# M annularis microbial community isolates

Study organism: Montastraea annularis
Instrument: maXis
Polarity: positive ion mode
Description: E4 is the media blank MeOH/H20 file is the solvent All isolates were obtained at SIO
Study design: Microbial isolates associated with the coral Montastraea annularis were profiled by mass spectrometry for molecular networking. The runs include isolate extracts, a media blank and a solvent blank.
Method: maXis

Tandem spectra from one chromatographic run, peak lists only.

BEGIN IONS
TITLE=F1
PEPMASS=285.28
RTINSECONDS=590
107.09 22
171.14 26
200.93 22
201.19 22
204.51 22
213.09 22
240.78 23
265.25 21
285.28 100
285.34 27
END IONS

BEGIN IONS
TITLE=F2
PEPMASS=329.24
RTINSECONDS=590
110.11 18
175.59 18
203.89 19
261.41 20
284.95 16
285.28 21
286.08 19
286.28 26
304.92 16
329.24 100
END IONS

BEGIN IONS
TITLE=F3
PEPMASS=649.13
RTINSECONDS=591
279.16 31
292.66 37
359.24 100
360.26 39
406.38 36
548.83 39
607.49 62
645.46 32
647.42 78
647.45 37
END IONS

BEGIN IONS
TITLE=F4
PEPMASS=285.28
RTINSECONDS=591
101.06 20
165.17 26
225.19 21
231.23 19
240.92 38
250.12 21
250.15 19
261.84 24
276.60 19
285.28 100
END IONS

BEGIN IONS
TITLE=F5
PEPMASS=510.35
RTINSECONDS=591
282.96 9
311.92 9
371.16 8
373.72 8
374.72 11
507.35 10
508.26 12
508.35 10
510.34 100
510.73 11
END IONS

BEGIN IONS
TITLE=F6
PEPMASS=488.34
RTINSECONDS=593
240.92 35
241.93 19
288.92 23
331.14 21
339.20 19
345.27 21
365.15 21
421.23 36
478.81 21
488.33 100
END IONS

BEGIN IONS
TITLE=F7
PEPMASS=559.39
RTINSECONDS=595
220.94 36
288.92 33
409.76 33
466.87 46
474.82 34
480.75 34
491.86 36
505.08 46
559.38 34
559.39 100
END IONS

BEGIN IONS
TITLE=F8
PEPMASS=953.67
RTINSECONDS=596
116.83 46
686.49 33
698.72 36
828.64 31
871.30 31
883.67 31
887.81 33
895.64 47
905.15 40
953.68 100
END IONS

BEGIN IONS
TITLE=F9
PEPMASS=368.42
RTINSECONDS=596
184.90 28
216.93 29
285.28 26
301.22 28
322.78 34
331.27 35
346.55 30
357.84 28
359.91 35
368.42 100
END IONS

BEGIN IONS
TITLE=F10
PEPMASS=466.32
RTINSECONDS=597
199.57 11
245.89 15
255.09 11
331.85 12
357.15 14
422.78 15
442.19 13
444.85 13
463.78 13
466.32 100
END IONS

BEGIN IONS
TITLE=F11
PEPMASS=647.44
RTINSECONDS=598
158.09 37
158.97 49
167.07 42
312.88 39
336.89 43
345.97 44
359.23 37
422.82 40
534.88 42
647.43 100
END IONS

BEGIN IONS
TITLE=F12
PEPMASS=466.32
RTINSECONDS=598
146.09 19
177.62 16
331.25 16
341.24 15
356.89 13
362.87 17
401.24 14
417.93 14
466.20 17
466.32 100
END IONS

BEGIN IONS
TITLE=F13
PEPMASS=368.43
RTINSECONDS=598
136.45 22
213.94 19
238.10 19
252.88 21
252.92 19
288.93 21
338.88 24
347.92 23
359.25 19
368.43 100
END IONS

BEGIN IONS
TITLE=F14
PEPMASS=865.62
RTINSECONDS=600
252.07 27
324.52 41
508.76 31
619.77 32
762.90 28
765.67 28
833.44 27
865.62 100
865.68 44
865.77 31
END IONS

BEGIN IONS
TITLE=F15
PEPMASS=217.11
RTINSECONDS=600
132.01 32
132.08 31
132.18 8
178.91 27
182.60 55
182.68 7
200.93 32
203.91 34
217.11 100
END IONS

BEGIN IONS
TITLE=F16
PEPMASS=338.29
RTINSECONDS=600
134.10 69
223.12 40
238.15 33
266.19 62
267.19 35
278.91 35
299.09 32
323.23 32
335.69 34
338.29 100
END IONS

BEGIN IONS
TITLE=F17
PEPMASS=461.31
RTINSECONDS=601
184.89 38
212.90 43
218.41 41
222.91 45
303.11 40
308.90 38
374.85 38
424.82 37
455.14 41
461.30 100
END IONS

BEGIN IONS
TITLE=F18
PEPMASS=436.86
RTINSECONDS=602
170.82 75
222.90 79
300.89 100
305.20 67
371.15 92
376.08 85
390.88 69
396.02 85
400.84 88
434.29 90
END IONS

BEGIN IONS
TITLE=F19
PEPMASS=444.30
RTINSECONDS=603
191.39 38
203.12 45
226.96 40
300.88 54
348.25 43
359.24 53
379.25 42
411.87 40
423.36 39
444.31 100
END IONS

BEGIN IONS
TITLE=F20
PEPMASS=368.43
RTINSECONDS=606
149.59 23
155.19 23
287.04 19
321.20 30
322.75 19
323.23 20
349.29 21
366.36 20
368.18 23
368.42 100
END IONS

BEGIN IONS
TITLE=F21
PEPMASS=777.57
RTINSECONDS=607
322.72 21
414.84 16
414.88 16
438.29 17
578.40 17
617.38 16
639.45 17
686.79 19
758.04 18
777.57 100
END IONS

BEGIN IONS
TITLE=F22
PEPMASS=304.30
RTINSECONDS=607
95.88 18
107.96 15
129.99 12
204.88 19
212.23 31
232.15 17
264.93 15
275.75 12
284.03 15
304.30 100
END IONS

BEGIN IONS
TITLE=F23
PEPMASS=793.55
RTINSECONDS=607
170.98 54
310.81 48
410.84 64
461.30 59
569.88 49
604.53 42
629.79 49
730.73 59
790.49 49
793.54 100
END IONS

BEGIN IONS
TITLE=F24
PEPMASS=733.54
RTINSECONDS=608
542.73 20
550.77 21
592.40 33
638.19 22
641.72 23
643.79 26
643.87 20
686.77 26
731.00 22
733.54 100
END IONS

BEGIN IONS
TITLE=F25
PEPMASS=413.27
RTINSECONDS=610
183.05 9
222.91 8
261.12 8
278.91 8
300.89 11
301.14 10
320.90 9
345.22 8
371.16 8
413.27 100
END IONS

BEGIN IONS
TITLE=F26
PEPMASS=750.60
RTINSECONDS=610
203.11 24
301.14 24
413.27 100
414.26 45
437.09 25
663.69 25
681.83 27
688.75 26
715.42 36
750.50 30
END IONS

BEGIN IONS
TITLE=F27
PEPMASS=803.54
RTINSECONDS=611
163.07 12
301.14 9
413.26 100
414.27 21
432.77 9
521.17 12
529.87 10
530.80 10
540.33 10
695.21 9
END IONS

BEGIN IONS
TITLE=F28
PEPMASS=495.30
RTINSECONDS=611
157.08 62
199.25 54
226.96 60
237.39 51
288.92 58
385.92 54
394.30 64
420.87 55
425.13 100
431.06 54
END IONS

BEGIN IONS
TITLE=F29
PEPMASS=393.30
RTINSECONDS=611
125.98 16
149.02 100
167.03 50
173.02 17
173.09 16
250.15 26
386.89 15
388.92 21
393.22 24
393.30 25
END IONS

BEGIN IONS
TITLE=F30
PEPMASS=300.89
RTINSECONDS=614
102.93 64
171.08 81
212.91 68
252.88 100
285.28 85
298.35 68
298.95 83
300.90 66
301.16 68
301.19 66
END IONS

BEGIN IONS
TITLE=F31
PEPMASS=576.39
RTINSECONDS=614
301.15 56
320.91 46
372.81 46
402.87 46
460.85 51
481.82 46
506.84 42
540.32 55
574.43 50
576.38 100
END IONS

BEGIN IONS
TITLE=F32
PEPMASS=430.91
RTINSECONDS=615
224.93 22
226.95 100
233.06 23
294.84 23
294.94 22
340.87 18
381.02 31
429.30 23
431.13 23
431.25 20
END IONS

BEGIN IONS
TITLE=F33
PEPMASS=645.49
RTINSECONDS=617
226.95 14
289.93 9
302.05 9
433.28 9
473.09 9
474.25 9
558.39 11
581.78 9
598.79 10
645.49 100
END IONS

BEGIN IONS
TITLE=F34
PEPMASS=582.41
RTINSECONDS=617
243.94 34
308.91 43
334.86 37
360.25 41
378.90 37
390.85 33
398.88 36
404.84 38
452.82 33
582.40 100
END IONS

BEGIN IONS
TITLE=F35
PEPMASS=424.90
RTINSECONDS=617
210.34 39
222.91 38
250.61 42
307.18 37
330.88 37
338.87 40
339.86 35
352.86 43
385.17 38
425.28 100
END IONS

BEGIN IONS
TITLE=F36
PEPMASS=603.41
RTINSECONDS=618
214.98 23
227.20 21
298.89 21
362.91 22
475.82 27
498.81 23
600.89 22
601.47 100
603.41 40
603.46 31
END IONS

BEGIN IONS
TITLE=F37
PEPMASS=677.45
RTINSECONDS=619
301.22 37
311.20 41
402.93 43
450.27 53
476.79 36
579.75 39
630.76 48
675.48 39
677.44 100
677.47 52
END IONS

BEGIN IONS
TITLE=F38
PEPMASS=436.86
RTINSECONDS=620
241.92 49
290.90 39
322.86 35
334.86 49
348.26 37
371.17 35
373.12 39
393.81 37
435.21 33
437.24 100
END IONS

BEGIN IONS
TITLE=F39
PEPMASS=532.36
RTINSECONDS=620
180.07 58
220.94 60
301.17 62
463.01 52
478.84 61
485.85 51
488.14 52
496.35 61
532.31 58
532.36 100
END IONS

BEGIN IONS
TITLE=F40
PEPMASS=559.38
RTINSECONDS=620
173.07 38
288.92 36
334.86 37
430.79 40
484.83 35
556.88 38
557.11 38
557.45 55
559.38 100
559.56 38
END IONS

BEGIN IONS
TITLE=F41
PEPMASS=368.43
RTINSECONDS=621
189.08 30
190.43 23
243.94 30
284.87 26
299.87 21
301.88 28
302.87 34
324.94 34
366.40 22
368.43 100
END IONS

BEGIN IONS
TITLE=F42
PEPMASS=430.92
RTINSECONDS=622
105.10 28
158.97 28
160.41 24
168.11 21
226.95 100
271.90 24
300.89 58
362.93 25
413.80 21
429.32 36
END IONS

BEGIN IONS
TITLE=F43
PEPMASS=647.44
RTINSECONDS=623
133.00 37
240.92 32
284.85 30
302.85 30
348.89 36
352.30 34
430.23 35
645.49 100
645.56 63
647.43 53
END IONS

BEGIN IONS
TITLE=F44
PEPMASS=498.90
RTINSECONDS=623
226.95 100
256.90 54
261.10 51
294.94 96
362.93 68
385.17 56
390.86 55
496.33 83
496.77 68
498.82 61
END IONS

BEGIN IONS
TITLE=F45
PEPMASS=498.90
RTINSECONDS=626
132.99 59
158.97 58
226.95 64
227.95 100
251.15 67
300.90 66
362.93 88
435.83 58
496.41 59
497.34 79
END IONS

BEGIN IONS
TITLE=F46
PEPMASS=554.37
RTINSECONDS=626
133.09 72
158.96 49
240.92 48
308.88 54
312.87 55
332.94 64
492.83 51
551.51 49
551.64 83
554.37 100
END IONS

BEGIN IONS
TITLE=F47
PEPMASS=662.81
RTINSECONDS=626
171.14 56
298.17 48
364.85 52
487.76 47
502.79 100
599.86 55
659.44 56
660.45 52
662.49 86
662.65 54
END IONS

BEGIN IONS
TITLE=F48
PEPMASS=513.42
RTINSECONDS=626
243.94 18
368.89 17
413.25 16
432.71 18
471.80 15
508.83 15
510.34 31
510.84 26
511.35 15
513.41 100
END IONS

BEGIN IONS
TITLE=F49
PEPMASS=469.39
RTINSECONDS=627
213.09 18
236.52 17
242.98 17
265.96 20
430.34 24
452.83 17
466.31 35
467.80 18
469.28 22
469.38 100
END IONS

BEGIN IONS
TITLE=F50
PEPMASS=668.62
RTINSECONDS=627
226.95 32
283.26 100
311.30 72
350.90 34
393.29 42
556.83 37
619.82 33
665.56 37
668.62 43
668.67 33
END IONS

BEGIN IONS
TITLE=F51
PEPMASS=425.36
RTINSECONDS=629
222.91 51
280.91 43
288.92 100
308.90 85
342.87 46
349.91 43
357.16 50
360.86 81
377.06 46
425.36 79
END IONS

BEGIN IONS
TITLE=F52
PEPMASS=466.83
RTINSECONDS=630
175.95 87
179.14 85
260.97 100
265.96 89
285.03 89
297.24 89
310.13 79
330.93 77
395.88 100
423.26 79
END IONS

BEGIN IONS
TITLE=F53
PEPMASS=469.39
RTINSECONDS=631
260.03 43
262.87 48
305.88 48
332.93 50
466.33 65
467.32 68
467.78 57
467.82 46
469.31 100
469.38 86
END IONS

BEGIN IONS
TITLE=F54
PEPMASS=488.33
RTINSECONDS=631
163.04 76
175.00 66
262.90 63
301.20 68
398.87 100
401.17 65
427.84 68
485.34 75
485.46 75
486.24 72
END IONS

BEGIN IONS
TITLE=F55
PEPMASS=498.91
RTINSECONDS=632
114.40 27
158.96 28
226.95 100
267.11 30
362.93 26
372.84 26
398.81 28
430.94 27
496.31 27
497.37 27
END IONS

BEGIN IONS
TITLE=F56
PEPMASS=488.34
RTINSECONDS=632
226.95 35
240.91 44
287.14 39
313.29 47
424.80 40
443.84 38
444.26 40
485.38 40
486.33 54
488.34 100
END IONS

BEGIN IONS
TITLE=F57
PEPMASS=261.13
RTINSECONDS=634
152.10 32
208.15 27
214.92 23
238.03 26
249.28 30
261.13 100
END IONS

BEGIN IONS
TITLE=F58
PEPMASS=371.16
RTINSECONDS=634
179.98 24
255.89 24
290.59 24
303.99 24
304.88 24
350.25 27
368.43 82
369.42 39
371.17 100
371.25 23
END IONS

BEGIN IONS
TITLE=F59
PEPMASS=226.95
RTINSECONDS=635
117.96 57
126.97 64
158.97 100
160.95 52
170.09 46
181.89 44
186.13 49
206.66 57
210.12 57
227.16 45
END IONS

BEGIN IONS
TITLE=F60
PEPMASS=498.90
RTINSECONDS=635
132.03 35
226.95 58
228.94 35
294.94 44
300.89 46
322.89 100
344.85 38
362.93 56
450.82 38
496.81 52
END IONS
